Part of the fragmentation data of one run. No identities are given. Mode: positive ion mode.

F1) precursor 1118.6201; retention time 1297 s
abundant (over 25%) | 659.4152 800.2178 822.6119 943.6309 971.6415 998.2820 1015.4316 1057.6625 1058.4539 1070.7773 1078.6252 1086.8923 1088.8820 1100.4722
less abundant (5 to 25%) | 427.8901 482.0386 528.9531 632.8612 807.9092 896.2811 960.8706 1038.3374 1055.6277 1062.0020 1062.6842 1068.1875 1069.6953 1116.6344

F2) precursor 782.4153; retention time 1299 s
abundant (over 25%) | 722.3250 723.5945
less abundant (5 to 25%) | 426.2719 496.3634 560.2068 599.6237 660.5845 666.9937 699.7043 702.3618 719.2942 733.8618 736.1152 738.2150 750.5480 758.3995 764.5138 767.5327 773.1255 774.9688
low abundance (up to 5%) | 374.9149 493.2064 710.3389 725.5226 752.6862 761.9036 765.2600 776.0359

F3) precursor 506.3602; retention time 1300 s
abundant (over 25%) | 240.1802 447.2648 448.2480 449.2435 450.2663 451.2048 463.3523 464.3752
less abundant (5 to 25%) | 104.0846 163.9648 166.0151 217.1238 253.8951 321.2026 397.0457 434.5247 446.3765 455.4624 488.5488 496.0471

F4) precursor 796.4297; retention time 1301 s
abundant (over 25%) | 184.1360 378.4166 471.6748 567.3657 659.5287 660.3135 665.5828 672.3544 676.7910 681.2175 698.4960 703.6926 720.4183 725.1019 733.4863 735.1311 736.5155 737.9803 738.7805 752.6301 760.3489 761.2798 768.2207 777.8171 778.8036 782.8673
less abundant (5 to 25%) | 518.1675 772.3473

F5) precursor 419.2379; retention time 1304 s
abundant (over 25%) | 221.0572 297.0921
less abundant (5 to 25%) | 117.0138 193.0611 219.0417
low abundance (up to 5%) | 181.0263 323.1171 341.1953 401.3597

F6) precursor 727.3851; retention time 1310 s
abundant (over 25%) | 369.1805 613.2681 669.3290
less abundant (5 to 25%) | 137.8472 185.0486 245.2655 282.2544 313.1212 365.3252 408.4483 421.0506 525.1705 557.2084 626.8489 627.2253 727.3839
low abundance (up to 5%) | 93.9140 127.9592 370.6940 394.4149 656.1331

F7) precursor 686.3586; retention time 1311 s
abundant (over 25%) | 431.1607 625.1770 669.4260
less abundant (5 to 25%) | 215.0867 342.9915 355.0363 356.9980 429.1023 430.0473 473.1624 554.4656 566.2034 579.2099 621.4545 626.2971 667.4335 668.2820
low abundance (up to 5%) | 223.2163 235.2520 372.9041 459.0158 567.4454 583.0967 600.9109 610.4487 627.5095 643.5299 656.4927

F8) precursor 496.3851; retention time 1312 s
abundant (over 25%) | 184.0766 478.3250
less abundant (5 to 25%) | 435.1421 479.4629
low abundance (up to 5%) | 354.2429 418.3751 437.2293 438.1244 440.2793 453.0689 473.9640

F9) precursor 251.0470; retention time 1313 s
abundant (over 25%) | 175.0414 233.1954
less abundant (5 to 25%) | 117.1087 121.0469 123.0708 135.0457 137.1125 149.0275 151.1107 155.1273 163.2019 167.1548 195.1162 209.0856 215.1219 234.1406
low abundance (up to 5%) | 99.1038 119.0468 139.1248 141.1469 167.8645 175.8760 187.1896 191.1174 193.1055 197.0876

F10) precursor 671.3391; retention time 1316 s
abundant (over 25%) | 181.0258 182.0291 313.1196 314.1230 315.1251 369.1820 370.1858 371.1884 558.2089 559.2120 615.2740
less abundant (5 to 25%) | 147.1165 175.0154 183.0302 189.0309 190.0341 227.0464 228.0497 245.0935 246.0968 257.0568 283.1090 284.1125 285.1152 502.1469 503.1491 614.2711 671.3366

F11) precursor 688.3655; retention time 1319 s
abundant (over 25%) | 627.3535 671.3520
less abundant (5 to 25%) | 322.0490 503.3804 526.4584 629.2282 670.1965
low abundance (up to 5%) | 206.0860 349.4195 430.2821 431.1412 432.0091 499.5657 527.5465 565.2571 566.1853 587.4805 594.1133 595.1328 599.5981 610.3223 628.2341 630.1033 643.2036 644.4465 649.2202 653.5289 656.8973

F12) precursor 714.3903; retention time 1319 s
abundant (over 25%) | 369.1823 557.2056 613.2682 669.3307
less abundant (5 to 25%) | 181.0259 283.1093 313.1198
low abundance (up to 5%) | 245.0936 283.2629 339.1727

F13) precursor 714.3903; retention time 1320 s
abundant (over 25%) | 524.3907 669.3392
less abundant (5 to 25%) | 452.0480 468.2513 517.3638 527.2925 620.3992 643.8746 653.4763 655.4076 658.5101 667.8757 699.7694 707.7046 709.5861
low abundance (up to 5%) | 349.3383 432.5275 457.4288 458.4341 459.4529 608.7729 611.3010 670.1449 671.4835 672.8917 686.9708 695.9341 696.7802

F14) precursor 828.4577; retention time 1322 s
abundant (over 25%) | 142.1227 184.0730 309.2788
less abundant (5 to 25%) | 160.1329 369.1863 557.2079 613.2732 703.7347
low abundance (up to 5%) | 103.0180 132.8319 133.0838 143.0165 181.0266 252.8870 280.7997 309.8969 314.9543 421.2686 434.2484 563.4355 772.3320

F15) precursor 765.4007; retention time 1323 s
abundant (over 25%) | 667.5000 669.3008
less abundant (5 to 25%) | 747.5114
low abundance (up to 5%) | 481.1918 577.3818 692.4967 704.5104 705.3088 706.4106 715.5374 728.8561 729.4824 730.4299 733.5842 746.5892 748.4147

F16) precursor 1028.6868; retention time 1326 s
abundant (over 25%) | 465.3364 526.3836 588.4781 627.3242 702.3029 782.9191 854.5616 863.9255 928.8578 930.6952 941.1377 967.6788 968.7195 986.1343 992.3903 1010.5490 1011.5642 1012.3309
less abundant (5 to 25%) | 391.2792 646.1865 689.2251 797.6588 832.3931 862.5735 941.9220 981.0720 987.6110 1026.8409

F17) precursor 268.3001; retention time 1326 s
abundant (over 25%) | 187.0153 222.1291 250.2142 251.2485
less abundant (5 to 25%) | 98.0019 156.1358 170.1894 204.1791 208.0192 225.0238 226.0479 232.1067

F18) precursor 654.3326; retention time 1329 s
abundant (over 25%) | 636.4300 637.3669
less abundant (5 to 25%) | 283.1626 492.3257 554.8621 563.6894
low abundance (up to 5%) | 270.1849 309.1241 398.2638 444.0405 453.0551 481.9514 532.9066 548.2599 551.3353 569.0190 593.4168 618.1435 634.0427 639.9851

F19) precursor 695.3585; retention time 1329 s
abundant (over 25%) | 184.0733 635.2916
less abundant (5 to 25%) | 99.9765 107.8434 117.0095 133.0380 149.1483 351.6660 510.1846 538.9042 678.5509

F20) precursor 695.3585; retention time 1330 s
abundant (over 25%) | 635.3485 677.4355 678.3313
less abundant (5 to 25%) | 184.0849 281.3410 295.2270 391.0095 439.2490 457.1063 488.9161 592.1692 593.4582 597.5641 609.2250 610.2729 621.5055 631.9791 634.6983 636.5393 639.4227 651.1828 652.5651 659.3682 660.4557 663.1039 670.4038 676.6819 687.1218

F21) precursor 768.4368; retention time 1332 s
abundant (over 25%) | 100.1122 369.1820 557.2051 613.2678
less abundant (5 to 25%) | 181.0259 184.0731 283.1093 313.1197 669.3301
low abundance (up to 5%) | 100.0878 245.0935 383.1983 501.1450

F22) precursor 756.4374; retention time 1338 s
abundant (over 25%) | 537.3774 565.4615 669.5763 696.6233 697.4312 709.7823 711.8948 738.3834 739.1530
less abundant (5 to 25%) | 352.0804 566.5269 573.5620 595.3766 598.7100 603.0671 626.3971 641.1859 654.5614 657.4680 671.1288 682.5123 691.0232 698.8434 714.7340 721.0635 736.6714 737.3864 747.9764

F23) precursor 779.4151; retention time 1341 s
abundant (over 25%) | 659.2931 681.5496 743.2649 747.5013 749.3955 761.3639
less abundant (5 to 25%) | 361.3455 413.2765 475.3706 517.5056 544.0063 589.3900 591.5736 660.3348 669.3497 673.3934 674.3911 676.4696 701.9261 703.1538 719.5876 720.5181 725.1327 733.1239 734.3777 735.4756 736.5802 752.4106

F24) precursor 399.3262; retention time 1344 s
abundant (over 25%) | 97.0649 109.0649 381.3152 399.3287
less abundant (5 to 25%) | 95.0856 109.1013 121.1012 123.0805 123.1169 127.1118 133.1012 135.1167 145.1011 147.1168 149.1323 159.1170 161.1324 173.1322 175.1480 177.1274 189.1638 199.0725 203.1792 269.1899 271.2056 299.2375 313.2525 363.3045

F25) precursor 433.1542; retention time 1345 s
abundant (over 25%) | 98.9842 210.9497
less abundant (5 to 25%) | 208.9527 320.9188 377.0911 433.1528
low abundance (up to 5%) | 212.9468 244.9967 321.0282 322.9160

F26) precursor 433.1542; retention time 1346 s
abundant (over 25%) | 320.8640 322.9000 377.1224
less abundant (5 to 25%) | 208.9253 210.8751 318.9594 321.9702 415.4186
low abundance (up to 5%) | 99.0819 323.9052 373.2935

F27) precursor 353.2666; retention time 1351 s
abundant (over 25%) | 109.0155 123.0614 127.1403 151.0636 191.1736 265.1740 294.2127 317.2973 335.2950 336.2601
less abundant (5 to 25%) | 95.1187 149.1238 163.1639 165.1685 179.0734 193.1453 207.1123 213.2695 247.1997 249.2833 253.0835 266.9837 287.2307 289.0988 309.2044 310.9556 334.3486 339.1206

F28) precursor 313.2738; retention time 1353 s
abundant (over 25%) | 239.2038 257.2163
less abundant (5 to 25%) | 83.0986 95.0983 97.0902 109.0900 111.1465 123.1031 125.1649 137.0923 151.1607 221.2518 281.3524 295.2797
low abundance (up to 5%) | 85.0657 129.1184 131.1690 183.0949 201.1791 205.0976 237.2451 253.1894 271.0173

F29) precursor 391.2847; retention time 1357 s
abundant (over 25%) | 148.9889 167.1690 195.1505 251.0911 261.1632 279.1004 373.3107
less abundant (5 to 25%) | 133.0597 177.0799 192.9983 253.2128 285.2892 313.2851 330.2848 331.2399 333.2544 335.2321 335.9892 345.2144 347.3927 355.3179 374.2692
low abundance (up to 5%) | 155.1023 201.1238 203.1532 232.1174 332.2252 343.3120

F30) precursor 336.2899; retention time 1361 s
abundant (over 25%) | 306.2654
less abundant (5 to 25%) | 114.0014 137.0459 164.9692 247.2565 276.1984 293.2617 307.2569 308.2433 318.2578 319.3669
low abundance (up to 5%) | 95.9241 149.0337 162.9954 167.1288 175.1126 238.1807 259.1008 276.8715

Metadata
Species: Homo sapiens
Instrument: LTQ Orbitrap Velos
Study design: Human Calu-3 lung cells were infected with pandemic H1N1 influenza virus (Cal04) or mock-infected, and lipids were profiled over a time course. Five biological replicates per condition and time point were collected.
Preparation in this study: MPLEx chloroform/methanol extraction of cell monolayers; lipid (organic) phase analysed by LC-MS/MS on an LTQ Orbitrap Velos, positive mode, C18 (HSST3) column.
Run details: material: cultured lung cells, lipid extract; treatment: mock infection; extract: MPLEx chloroform/methanol, organic phase (lipids); time: 36 h; strain: Calu-3; method: lipidomics LC-MS/MS, positive mode, C18 column, LTQ Orbitrap Velos
Title: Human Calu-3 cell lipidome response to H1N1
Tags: omics, lipidomics, H7N9
Repository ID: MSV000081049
